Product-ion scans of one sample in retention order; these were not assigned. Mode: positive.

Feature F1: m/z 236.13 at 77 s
m=117.0547 i=43; m=159.0655 i=999; m=218.1186 i=58; m=236.1284 i=884

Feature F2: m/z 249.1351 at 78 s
m=81.0450 i=130; m=100.0759 i=38; m=110.0602 i=12; m=122.0715 i=267; m=123.0793 i=212; m=124.0872 i=87; m=137.0824 i=11; m=163.0869 i=15; m=164.1061 i=27; m=176.1187 i=15; m=178.0980 i=19; m=186.1028 i=10; m=203.1301 i=13; m=204.1134 i=104; m=219.1245 i=29; m=221.1402 i=380; m=231.1253 i=18; m=249.1352 i=999

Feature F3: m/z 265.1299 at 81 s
m=81.0450 i=41; m=99.0443 i=81; m=122.0715 i=109; m=139.0981 i=163; m=167.0931 i=999; m=265.1282 i=226

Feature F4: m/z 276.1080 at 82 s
m=81.0336 i=20; m=84.0446 i=36; m=96.0446 i=64; m=97.0286 i=24; m=98.0603 i=64; m=109.0286 i=21; m=126.0553 i=191; m=127.0390 i=21; m=138.0553 i=999; m=144.0660 i=220; m=168.0659 i=197; m=186.0767 i=127

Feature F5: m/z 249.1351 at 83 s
m=81.0450 i=150; m=100.0759 i=46; m=110.0603 i=12; m=110.0714 i=11; m=122.0715 i=304; m=123.0793 i=258; m=124.0872 i=100; m=137.0824 i=13; m=163.0868 i=14; m=164.1061 i=31; m=176.1186 i=14; m=178.0979 i=24; m=186.1030 i=11; m=203.1301 i=12; m=204.1135 i=116; m=221.1403 i=443; m=231.1253 i=18; m=249.1352 i=999

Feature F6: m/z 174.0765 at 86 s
m=82.0290 i=32; m=86.0603 i=95; m=88.0759 i=66; m=96.0446 i=163; m=98.0604 i=23; m=100.0395 i=351; m=114.0552 i=163; m=128.0708 i=520; m=132.0658 i=999; m=142.0501 i=292; m=156.0658 i=183; m=174.0765 i=127

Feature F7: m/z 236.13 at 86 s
m=88.0758 i=29; m=117.0549 i=29; m=146.0813 i=32; m=159.0656 i=999; m=176.1068 i=20; m=218.1183 i=73; m=236.1284 i=847

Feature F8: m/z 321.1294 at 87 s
m=86.0603 i=116; m=88.0395 i=90; m=100.0758 i=34; m=102.0551 i=159; m=114.0552 i=89; m=128.0708 i=121; m=132.0659 i=25; m=138.0552 i=94; m=146.0814 i=328; m=160.0608 i=37; m=168.0656 i=30; m=174.0764 i=999; m=186.0766 i=37; m=188.0921 i=40; m=276.1070 i=35; m=303.1337 i=21

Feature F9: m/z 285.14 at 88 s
m=87.0546 i=44; m=100.0577 i=57; m=102.0737 i=64; m=105.0372 i=65; m=130.0686 i=98; m=131.0720 i=158; m=132.0753 i=75; m=143.0720 i=711; m=144.0753 i=999; m=145.0786 i=256; m=148.0790 i=103; m=149.0827 i=221; m=150.0861 i=83; m=174.0859 i=156; m=175.0893 i=177; m=192.0962 i=141; m=193.0999 i=105; m=267.1347 i=42

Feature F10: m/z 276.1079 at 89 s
m=84.0447 i=37; m=96.0445 i=57; m=97.0283 i=26; m=98.0601 i=68; m=109.0288 i=30; m=126.0552 i=150; m=138.0552 i=999; m=144.0658 i=199; m=168.0658 i=155; m=186.0764 i=125

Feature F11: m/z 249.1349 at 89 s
m=81.0450 i=150; m=100.0758 i=46; m=110.0603 i=13; m=110.0714 i=10; m=122.0714 i=303; m=123.0792 i=262; m=124.0871 i=105; m=137.0825 i=15; m=163.0868 i=12; m=164.1059 i=32; m=176.1186 i=16; m=178.0977 i=21; m=186.1025 i=13; m=203.1297 i=14; m=204.1136 i=115; m=221.1402 i=441; m=231.1263 i=16; m=249.1352 i=999

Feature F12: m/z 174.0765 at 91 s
m=82.0290 i=29; m=86.0602 i=126; m=88.0759 i=89; m=96.0446 i=198; m=98.0602 i=25; m=100.0395 i=289; m=114.0552 i=175; m=117.0548 i=30; m=128.0708 i=765; m=132.0657 i=999; m=142.0501 i=287; m=156.0658 i=256; m=156.1014 i=21; m=174.0766 i=139

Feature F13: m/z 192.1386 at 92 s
m=91.0542 i=12; m=100.0760 i=20; m=105.0699 i=12; m=119.0494 i=319; m=133.0652 i=40; m=146.0601 i=11; m=146.0964 i=15; m=160.0871 i=76; m=174.0913 i=13; m=174.1280 i=14; m=192.1386 i=999

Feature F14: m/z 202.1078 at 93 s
m=75.0444 i=107; m=83.0494 i=79; m=84.0445 i=190; m=84.9599 i=205; m=98.0603 i=130; m=99.0442 i=101; m=100.0759 i=96; m=110.0602 i=91; m=111.0443 i=79; m=112.0759 i=87; m=116.0710 i=135; m=124.0759 i=92; m=125.0599 i=100; m=128.0707 i=87; m=142.0866 i=213; m=170.0812 i=78; m=184.0972 i=999; m=202.1075 i=839

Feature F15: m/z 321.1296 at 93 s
m=86.0603 i=111; m=88.0395 i=79; m=100.0759 i=41; m=102.0552 i=161; m=114.0553 i=95; m=116.0712 i=21; m=128.0707 i=131; m=132.0657 i=43; m=146.0815 i=328; m=160.0609 i=53; m=174.0765 i=999; m=188.0922 i=65; m=303.1337 i=28

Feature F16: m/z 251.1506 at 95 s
m=81.0450 i=121; m=102.0915 i=45; m=122.0714 i=257; m=123.0792 i=128; m=124.0871 i=154; m=178.1341 i=18; m=180.1135 i=10; m=188.1186 i=14; m=205.1452 i=11; m=206.1293 i=41; m=223.1558 i=494; m=251.1506 i=999

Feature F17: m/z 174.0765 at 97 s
m=82.0291 i=27; m=85.0287 i=62; m=86.0603 i=142; m=87.0443 i=21; m=88.0759 i=90; m=96.0446 i=223; m=98.0602 i=33; m=100.0395 i=149; m=114.0552 i=185; m=114.0916 i=48; m=117.0548 i=205; m=128.0708 i=975; m=132.0658 i=999; m=142.0501 i=206; m=156.0658 i=302; m=174.0765 i=142

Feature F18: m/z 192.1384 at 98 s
m=100.0757 i=20; m=105.0699 i=19; m=119.0494 i=315; m=133.0650 i=64; m=146.0966 i=12; m=160.0873 i=17; m=174.0912 i=22; m=174.1282 i=16; m=192.1386 i=999

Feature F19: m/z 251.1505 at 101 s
m=81.0450 i=132; m=102.0915 i=49; m=122.0714 i=267; m=123.0792 i=131; m=124.0871 i=163; m=178.1341 i=20; m=188.1185 i=13; m=205.1453 i=12; m=206.1292 i=42; m=223.1558 i=497; m=251.1506 i=999

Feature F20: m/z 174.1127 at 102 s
m=85.0286 i=102; m=86.0603 i=111; m=87.0442 i=32; m=88.0758 i=62; m=89.0236 i=45; m=96.0445 i=160; m=98.0604 i=43; m=99.0444 i=43; m=100.0395 i=99; m=114.0552 i=157; m=114.0916 i=95; m=117.0548 i=486; m=128.0708 i=731; m=132.0658 i=999; m=142.0501 i=149; m=156.0659 i=191; m=156.1022 i=24; m=174.1129 i=465

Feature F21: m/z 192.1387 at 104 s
m=91.0546 i=6; m=97.0649 i=15; m=100.0758 i=17; m=105.0703 i=31; m=119.0494 i=250; m=133.0650 i=99; m=146.0966 i=14; m=164.1074 i=6; m=174.0918 i=27; m=174.1278 i=9; m=192.1387 i=999

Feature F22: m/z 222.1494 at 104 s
m=81.0449 i=7; m=88.0760 i=105; m=105.0699 i=79; m=113.0703 i=7; m=122.0714 i=30; m=133.0651 i=263; m=148.0759 i=8; m=150.0914 i=7; m=158.0817 i=7; m=162.0916 i=8; m=176.1064 i=13; m=178.1231 i=21; m=194.0809 i=7; m=194.1181 i=16; m=204.0656 i=6; m=204.1012 i=36; m=204.1386 i=32; m=222.1497 i=999

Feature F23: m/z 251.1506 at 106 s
m=81.0450 i=118; m=102.0916 i=50; m=122.0715 i=260; m=123.0793 i=123; m=124.0872 i=159; m=149.0951 i=11; m=165.1027 i=10; m=178.1342 i=16; m=188.1187 i=13; m=205.1451 i=10; m=206.1294 i=40; m=223.1559 i=490; m=251.1509 i=999

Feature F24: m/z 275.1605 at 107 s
m=112.0758 i=46; m=139.0869 i=999; m=140.0709 i=45; m=154.0866 i=264; m=163.0869 i=294; m=181.0976 i=459; m=183.1132 i=94; m=201.1249 i=55; m=215.1396 i=142; m=225.1245 i=24; m=233.1501 i=207; m=257.1285 i=45; m=257.1526 i=41; m=275.1614 i=149

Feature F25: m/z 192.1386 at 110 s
m=100.0758 i=19; m=105.0702 i=23; m=119.0494 i=258; m=128.1075 i=5; m=133.0650 i=82; m=146.0965 i=11; m=174.0917 i=23; m=174.1282 i=5; m=192.1386 i=999

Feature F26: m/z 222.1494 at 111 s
m=88.0759 i=143; m=105.0701 i=133; m=133.0651 i=393; m=176.1075 i=19; m=178.1233 i=15; m=194.1179 i=15; m=204.1022 i=41; m=204.1388 i=17; m=222.1493 i=999

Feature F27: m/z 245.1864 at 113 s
m=81.0701 i=25; m=83.0857 i=45; m=95.0495 i=25; m=99.0440 i=26; m=100.1123 i=887; m=101.0599 i=28; m=109.0650 i=32; m=111.0442 i=51; m=117.1390 i=71; m=123.0808 i=94; m=141.0913 i=27; m=142.0502 i=55; m=151.0758 i=38; m=181.0499 i=26; m=209.1653 i=208; m=210.1491 i=26; m=227.1752 i=89; m=245.1868 i=999

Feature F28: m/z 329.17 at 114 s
m=129.0649 i=129; m=130.0686 i=179; m=131.0724 i=96; m=141.0651 i=300; m=142.0687 i=999; m=143.0720 i=859; m=144.0756 i=216; m=147.0755 i=118; m=148.0794 i=156; m=172.0789 i=112; m=173.0826 i=286; m=174.0860 i=127; m=190.0895 i=118; m=191.0931 i=219; m=192.0960 i=121; m=297.1470 i=218; m=311.1245 i=91; m=312.1069 i=80

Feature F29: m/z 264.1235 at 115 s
m=84.0445 i=7; m=85.0648 i=11; m=104.0707 i=38; m=114.0550 i=7; m=126.0550 i=30; m=160.1122 i=25; m=182.0815 i=18; m=190.0869 i=15; m=202.1240 i=11; m=204.1025 i=15; m=214.1085 i=11; m=218.1176 i=36; m=232.1174 i=20; m=236.1293 i=11; m=246.1125 i=124; m=246.1327 i=11; m=246.1515 i=13; m=264.1239 i=999

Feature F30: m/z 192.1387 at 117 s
m=100.0759 i=18; m=119.0494 i=267; m=128.1071 i=15; m=133.0648 i=28; m=136.0764 i=6; m=143.0718 i=11; m=146.0609 i=7; m=146.0966 i=12; m=174.0916 i=34; m=174.1272 i=20; m=192.1386 i=999

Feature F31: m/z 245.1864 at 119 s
m=83.0859 i=34; m=99.0442 i=19; m=100.1123 i=859; m=101.0596 i=27; m=110.0600 i=22; m=111.0441 i=35; m=117.1390 i=65; m=123.0807 i=18; m=142.0504 i=28; m=182.1543 i=20; m=183.1000 i=19; m=185.0785 i=25; m=209.1653 i=196; m=210.1498 i=35; m=227.1759 i=88; m=245.1864 i=999

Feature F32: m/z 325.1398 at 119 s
m=122.0716 i=53; m=126.0552 i=40; m=138.0550 i=87; m=139.0586 i=48; m=140.0619 i=59; m=262.1073 i=61; m=263.1025 i=41; m=263.1395 i=53; m=279.0979 i=40; m=279.1345 i=93; m=280.1192 i=46; m=289.1180 i=185; m=290.1033 i=39; m=293.1132 i=39; m=307.0921 i=73; m=307.1288 i=361; m=308.1163 i=78; m=325.1398 i=999

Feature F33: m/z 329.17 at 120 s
m=129.0651 i=145; m=130.0687 i=212; m=131.0718 i=73; m=141.0653 i=249; m=142.0687 i=999; m=143.0720 i=957; m=144.0754 i=201; m=147.0757 i=131; m=148.0793 i=220; m=149.0830 i=86; m=172.0795 i=103; m=173.0827 i=280; m=174.0857 i=127; m=190.0902 i=95; m=191.0932 i=230; m=192.0964 i=127; m=297.1472 i=172; m=311.1237 i=61

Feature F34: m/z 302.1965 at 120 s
m=81.0701 i=63; m=84.0807 i=37; m=102.0915 i=999; m=123.1171 i=302; m=128.1070 i=42; m=284.1129 i=25; m=285.0955 i=21; m=302.1991 i=739

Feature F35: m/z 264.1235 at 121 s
m=86.0604 i=12; m=98.0604 i=12; m=104.0708 i=60; m=126.0550 i=23; m=140.0712 i=23; m=154.0504 i=11; m=155.0710 i=13; m=160.1124 i=31; m=182.0821 i=14; m=214.1068 i=20; m=218.1177 i=44; m=220.1346 i=11; m=222.1145 i=12; m=228.1043 i=11; m=232.1173 i=16; m=246.1122 i=116; m=246.1525 i=11; m=264.1245 i=999

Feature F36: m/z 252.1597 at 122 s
m=113.0600 i=21; m=153.0554 i=15; m=154.0435 i=22; m=162.0918 i=12; m=164.1438 i=42; m=174.0916 i=12; m=188.1076 i=11; m=192.1015 i=33; m=206.0818 i=15; m=206.1187 i=18; m=216.1028 i=17; m=217.1078 i=17; m=220.0980 i=11; m=234.0789 i=24; m=234.1127 i=448; m=234.1513 i=14; m=235.1093 i=13; m=252.1601 i=999

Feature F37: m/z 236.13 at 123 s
m=117.0549 i=32; m=143.0706 i=24; m=149.0597 i=35; m=159.0655 i=999; m=190.1219 i=27; m=218.0825 i=23; m=218.1191 i=86; m=236.1285 i=867

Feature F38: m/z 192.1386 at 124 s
m=100.0756 i=9; m=119.0493 i=214; m=128.0193 i=9; m=133.0653 i=17; m=146.0967 i=10; m=164.1071 i=8; m=174.0914 i=44; m=174.1281 i=22; m=192.1385 i=999

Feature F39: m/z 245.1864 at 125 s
m=83.0858 i=40; m=100.1122 i=848; m=101.0599 i=17; m=111.0441 i=23; m=117.1387 i=68; m=209.1652 i=208; m=210.1492 i=38; m=227.1757 i=99; m=245.1862 i=999

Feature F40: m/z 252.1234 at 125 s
m=113.0597 i=32; m=154.0435 i=50; m=162.0915 i=26; m=164.1432 i=31; m=188.1074 i=31; m=192.1014 i=33; m=206.0810 i=31; m=206.1176 i=46; m=216.1013 i=32; m=234.0752 i=37; m=234.1127 i=999; m=234.1510 i=26; m=235.1095 i=25; m=252.1237 i=437

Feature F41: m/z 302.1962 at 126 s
m=81.0701 i=72; m=84.0809 i=34; m=102.0915 i=999; m=123.1169 i=274; m=128.1069 i=39; m=302.1973 i=722

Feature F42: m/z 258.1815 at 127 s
m=96.0809 i=95; m=97.0649 i=20; m=100.0758 i=58; m=111.0442 i=53; m=114.0915 i=999; m=128.0707 i=153; m=131.1180 i=81; m=178.1229 i=24; m=206.1177 i=78; m=213.1602 i=29; m=224.1284 i=122; m=226.1801 i=22; m=240.0869 i=24; m=240.1242 i=22; m=241.1549 i=369

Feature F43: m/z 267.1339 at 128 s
m=75.0443 i=36; m=85.0285 i=38; m=89.0598 i=72; m=117.0549 i=62; m=138.0915 i=27; m=141.0548 i=28; m=147.0809 i=32; m=161.0970 i=26; m=183.0881 i=32; m=189.1029 i=29; m=204.1017 i=26; m=221.1317 i=50; m=231.1166 i=44; m=235.1090 i=71; m=249.0873 i=65; m=249.1239 i=357; m=250.1065 i=45; m=267.1346 i=999

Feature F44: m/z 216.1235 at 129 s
m=83.0494 i=31; m=98.0602 i=143; m=111.0442 i=48; m=112.0758 i=33; m=113.0598 i=53; m=124.0759 i=45; m=125.0599 i=47; m=129.0549 i=43; m=140.0709 i=84; m=142.0865 i=43; m=154.1228 i=112; m=156.1023 i=62; m=166.0867 i=32; m=170.0809 i=26; m=172.0975 i=26; m=184.0964 i=37; m=198.0764 i=28; m=216.1231 i=999

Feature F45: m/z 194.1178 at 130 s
m=107.0492 i=23; m=124.0506 i=7; m=134.0966 i=17; m=135.0441 i=219; m=136.0760 i=16; m=148.0759 i=16; m=148.1122 i=76; m=149.0599 i=7; m=152.0708 i=14; m=162.0551 i=13; m=162.0921 i=25; m=166.0862 i=19; m=176.0711 i=37; m=176.1072 i=336; m=176.1415 i=22; m=194.1179 i=999

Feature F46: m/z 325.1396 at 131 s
m=81.0336 i=52; m=122.0715 i=44; m=124.0759 i=39; m=220.0977 i=31; m=231.1135 i=32; m=247.1081 i=52; m=261.1259 i=75; m=262.1086 i=46; m=275.1037 i=59; m=279.1339 i=92; m=280.1191 i=42; m=289.1187 i=106; m=290.1033 i=51; m=293.1144 i=61; m=307.0910 i=60; m=307.1285 i=453; m=308.1123 i=78; m=325.1401 i=999

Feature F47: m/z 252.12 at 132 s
m=102.0549 i=34; m=188.1075 i=32; m=206.0817 i=45; m=206.1180 i=35; m=216.1022 i=50; m=234.0753 i=29; m=234.1127 i=999; m=234.1507 i=25; m=252.1234 i=339

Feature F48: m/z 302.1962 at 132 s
m=81.0701 i=61; m=84.0810 i=38; m=102.0915 i=999; m=123.1169 i=273; m=128.1070 i=37; m=302.1965 i=680

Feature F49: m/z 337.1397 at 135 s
m=99.0443 i=22; m=119.0859 i=25; m=205.0981 i=26; m=247.1077 i=25; m=273.1230 i=33; m=275.1398 i=63; m=277.1183 i=42; m=287.1026 i=32; m=291.1007 i=17; m=291.1338 i=55; m=301.1183 i=105; m=302.1019 i=14; m=305.1142 i=51; m=319.0919 i=47; m=319.1297 i=312; m=319.1654 i=45; m=320.1164 i=33; m=337.1403 i=999

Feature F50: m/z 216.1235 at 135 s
m=83.0496 i=130; m=98.0602 i=999; m=112.0762 i=133; m=113.0599 i=549; m=124.0758 i=261; m=125.0600 i=352; m=140.0707 i=725; m=142.0864 i=331; m=152.0714 i=106; m=156.0660 i=143; m=156.1022 i=588; m=166.0862 i=173; m=172.0981 i=173; m=184.0611 i=136; m=184.0969 i=318; m=198.0774 i=125; m=198.1138 i=130; m=216.1227 i=837

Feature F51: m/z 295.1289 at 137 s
m=111.0438 i=38; m=124.0762 i=38; m=189.0912 i=59; m=217.0863 i=39; m=231.1142 i=50; m=232.0972 i=37; m=233.1295 i=97; m=234.1130 i=46; m=249.1244 i=100; m=250.1089 i=37; m=251.1398 i=49; m=259.1065 i=51; m=263.1030 i=66; m=277.0809 i=44; m=277.1186 i=400; m=277.1542 i=81; m=278.0993 i=60; m=295.1295 i=999

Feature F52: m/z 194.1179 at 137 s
m=101.0598 i=19; m=107.0491 i=18; m=124.0395 i=15; m=124.0506 i=42; m=134.0601 i=6; m=134.0963 i=13; m=135.0441 i=185; m=136.0761 i=25; m=137.0834 i=18; m=148.0751 i=13; m=148.1122 i=62; m=162.0915 i=53; m=166.0862 i=31; m=176.0705 i=21; m=176.1072 i=294; m=176.1422 i=34; m=194.1177 i=999

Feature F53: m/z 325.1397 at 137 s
m=81.0337 i=66; m=124.0757 i=50; m=218.1187 i=53; m=229.0970 i=41; m=231.1130 i=50; m=247.1096 i=83; m=261.1258 i=55; m=262.1079 i=56; m=275.1029 i=126; m=279.1334 i=84; m=280.1188 i=44; m=289.1179 i=109; m=290.1016 i=58; m=293.1139 i=70; m=307.0911 i=58; m=307.1288 i=517; m=308.1143 i=92; m=325.1402 i=999

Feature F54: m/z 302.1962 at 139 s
m=81.0701 i=62; m=84.0810 i=39; m=102.0914 i=999; m=123.1169 i=281; m=128.1071 i=38; m=302.1963 i=703

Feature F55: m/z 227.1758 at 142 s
m=79.0545 i=15; m=93.0702 i=5; m=96.0808 i=177; m=97.0648 i=10; m=100.1122 i=89; m=113.1074 i=33; m=114.0914 i=126; m=115.0754 i=10; m=121.0650 i=5; m=121.1014 i=6; m=126.0551 i=7; m=163.0759 i=5; m=181.0861 i=6; m=195.1130 i=6; m=209.1651 i=248; m=227.1757 i=999

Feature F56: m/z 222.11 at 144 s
m=87.0440 i=15; m=91.0543 i=115; m=130.0862 i=30; m=133.0648 i=31; m=147.0681 i=98; m=148.0760 i=31; m=161.0839 i=53; m=162.0918 i=22; m=163.0752 i=62; m=164.1437 i=25; m=176.1071 i=464; m=178.1230 i=15; m=189.0784 i=16; m=194.1182 i=17; m=204.1022 i=673; m=204.1398 i=24; m=222.1128 i=999

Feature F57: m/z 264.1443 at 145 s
m=86.0602 i=106; m=104.0707 i=999; m=111.0442 i=77; m=115.0755 i=47; m=122.0813 i=33; m=143.0703 i=24; m=165.0775 i=28; m=166.0808 i=23; m=246.1125 i=49; m=246.1341 i=47

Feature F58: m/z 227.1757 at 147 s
m=79.0545 i=18; m=96.0808 i=183; m=97.0649 i=8; m=100.1121 i=58; m=113.1074 i=32; m=114.0915 i=122; m=115.0754 i=10; m=209.1651 i=236; m=210.1492 i=5; m=227.1757 i=999

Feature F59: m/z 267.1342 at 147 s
m=89.0601 i=43; m=99.0442 i=25; m=124.0760 i=29; m=125.0598 i=36; m=133.0859 i=46; m=147.0807 i=28; m=161.0960 i=32; m=191.1190 i=59; m=203.1201 i=53; m=204.1020 i=23; m=221.1309 i=39; m=222.1130 i=34; m=231.1146 i=107; m=235.1082 i=116; m=249.1239 i=409; m=249.1625 i=23; m=250.1073 i=67; m=267.1345 i=999

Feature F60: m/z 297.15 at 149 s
m=101.0703 i=67; m=129.0649 i=125; m=130.0686 i=171; m=131.0718 i=90; m=141.0651 i=264; m=142.0685 i=999; m=143.0719 i=880; m=144.0751 i=222; m=147.0755 i=136; m=148.0790 i=221; m=149.0825 i=98; m=172.0791 i=93; m=173.0824 i=199; m=174.0860 i=105; m=190.0894 i=62; m=191.0929 i=133; m=192.0962 i=69; m=279.1337 i=74

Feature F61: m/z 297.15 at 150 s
m=101.0702 i=63; m=129.0651 i=128; m=130.0686 i=181; m=131.0719 i=77; m=141.0651 i=261; m=142.0686 i=999; m=143.0719 i=910; m=144.0752 i=215; m=147.0756 i=139; m=148.0791 i=233; m=149.0826 i=97; m=172.0792 i=82; m=173.0826 i=213; m=174.0859 i=112; m=190.0894 i=67; m=191.0930 i=143; m=192.0963 i=76; m=297.1458 i=245

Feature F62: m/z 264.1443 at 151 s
m=86.0602 i=110; m=104.0707 i=999; m=111.0442 i=62; m=115.0755 i=42; m=122.0813 i=38; m=143.0706 i=24; m=246.1120 i=29; m=246.1338 i=47

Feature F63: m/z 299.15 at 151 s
m=87.0546 i=35; m=100.0579 i=58; m=101.0613 i=34; m=102.0736 i=68; m=103.0769 i=34; m=130.0685 i=101; m=131.0719 i=180; m=132.0752 i=62; m=143.0719 i=747; m=144.0753 i=999; m=145.0786 i=220; m=148.0790 i=101; m=149.0825 i=216; m=150.0858 i=74; m=174.0858 i=172; m=175.0892 i=149; m=192.0964 i=104; m=193.0998 i=99

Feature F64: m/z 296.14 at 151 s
m=99.0545 i=57; m=100.0668 i=43; m=101.0703 i=55; m=128.0618 i=55; m=129.0650 i=150; m=130.0686 i=112; m=140.0618 i=105; m=141.0652 i=649; m=142.0686 i=999; m=143.0719 i=421; m=146.0724 i=73; m=147.0757 i=184; m=148.0790 i=151; m=171.0759 i=58; m=172.0791 i=176; m=173.0826 i=130; m=190.0895 i=124; m=191.0932 i=108

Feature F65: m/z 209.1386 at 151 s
m=87.0442 i=40; m=89.0599 i=999; m=103.0755 i=143; m=107.0704 i=46; m=133.0861 i=327; m=147.1017 i=27; m=151.0965 i=20; m=191.1167 i=32

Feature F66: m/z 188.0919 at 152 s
m=96.0445 i=162; m=100.0394 i=226; m=100.0758 i=94; m=102.0914 i=112; m=114.0551 i=110; m=125.0962 i=41; m=128.0707 i=84; m=142.0501 i=247; m=142.0864 i=999; m=146.0604 i=42; m=146.0813 i=473; m=153.0914 i=21; m=170.0813 i=243; m=188.0919 i=119

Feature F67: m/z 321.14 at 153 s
m=138.0550 i=40; m=275.1371 i=19; m=289.1182 i=28; m=303.1411 i=859; m=321.1414 i=999

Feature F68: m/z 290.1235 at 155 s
m=84.0445 i=37; m=96.0444 i=55; m=98.0601 i=59; m=109.0285 i=28; m=126.0551 i=174; m=138.0551 i=999; m=144.0656 i=202; m=168.0657 i=166; m=186.0762 i=119

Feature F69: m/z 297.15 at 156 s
m=101.0702 i=62; m=129.0651 i=124; m=130.0685 i=180; m=131.0719 i=78; m=141.0652 i=256; m=142.0686 i=999; m=143.0719 i=914; m=144.0752 i=221; m=147.0756 i=137; m=148.0790 i=209; m=149.0825 i=93; m=172.0791 i=90; m=173.0825 i=216; m=174.0859 i=105; m=190.0896 i=62; m=191.0930 i=142; m=192.0963 i=73; m=297.1461 i=132

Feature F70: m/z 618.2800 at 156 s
m=318.1272 i=95; m=319.1291 i=467; m=320.1324 i=999; m=321.1358 i=898; m=322.1393 i=461; m=323.1412 i=85

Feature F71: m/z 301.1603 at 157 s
m=88.0580 i=41; m=101.0613 i=61; m=103.0769 i=65; m=115.0486 i=27; m=132.0752 i=178; m=144.0753 i=51; m=145.0787 i=999; m=150.0859 i=198; m=176.0926 i=168; m=194.1032 i=108; m=301.1565 i=62

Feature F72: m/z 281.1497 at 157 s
m=87.0443 i=54; m=122.0716 i=31; m=123.0793 i=60; m=124.0759 i=59; m=165.1023 i=29; m=168.1021 i=79; m=176.1075 i=30; m=218.1180 i=27; m=219.1500 i=26; m=231.1132 i=26; m=235.1452 i=25; m=245.1293 i=64; m=249.1212 i=28; m=263.1061 i=67; m=263.1395 i=273; m=264.0858 i=44; m=264.1238 i=35; m=281.1505 i=999

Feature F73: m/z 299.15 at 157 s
m=87.0546 i=35; m=100.0579 i=61; m=101.0614 i=34; m=102.0736 i=64; m=103.0769 i=34; m=130.0686 i=89; m=131.0719 i=180; m=132.0752 i=66; m=143.0720 i=748; m=144.0753 i=999; m=145.0786 i=214; m=148.0791 i=110; m=149.0825 i=215; m=150.0858 i=80; m=174.0859 i=176; m=175.0892 i=154; m=192.0964 i=114; m=193.0998 i=100

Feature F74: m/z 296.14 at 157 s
m=99.0546 i=51; m=101.0703 i=52; m=128.0619 i=56; m=129.0651 i=149; m=130.0686 i=126; m=140.0617 i=106; m=141.0652 i=690; m=142.0686 i=999; m=143.0719 i=430; m=146.0724 i=78; m=147.0757 i=205; m=148.0791 i=148; m=171.0759 i=53; m=172.0791 i=176; m=173.0826 i=152; m=190.0897 i=128; m=191.0931 i=84; m=278.1032 i=50

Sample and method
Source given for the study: environmental samples
Acquired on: Q Exactive
Extract: solid-phase extraction (PPL)
Material: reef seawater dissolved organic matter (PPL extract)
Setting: coral reef, Moorea
Study: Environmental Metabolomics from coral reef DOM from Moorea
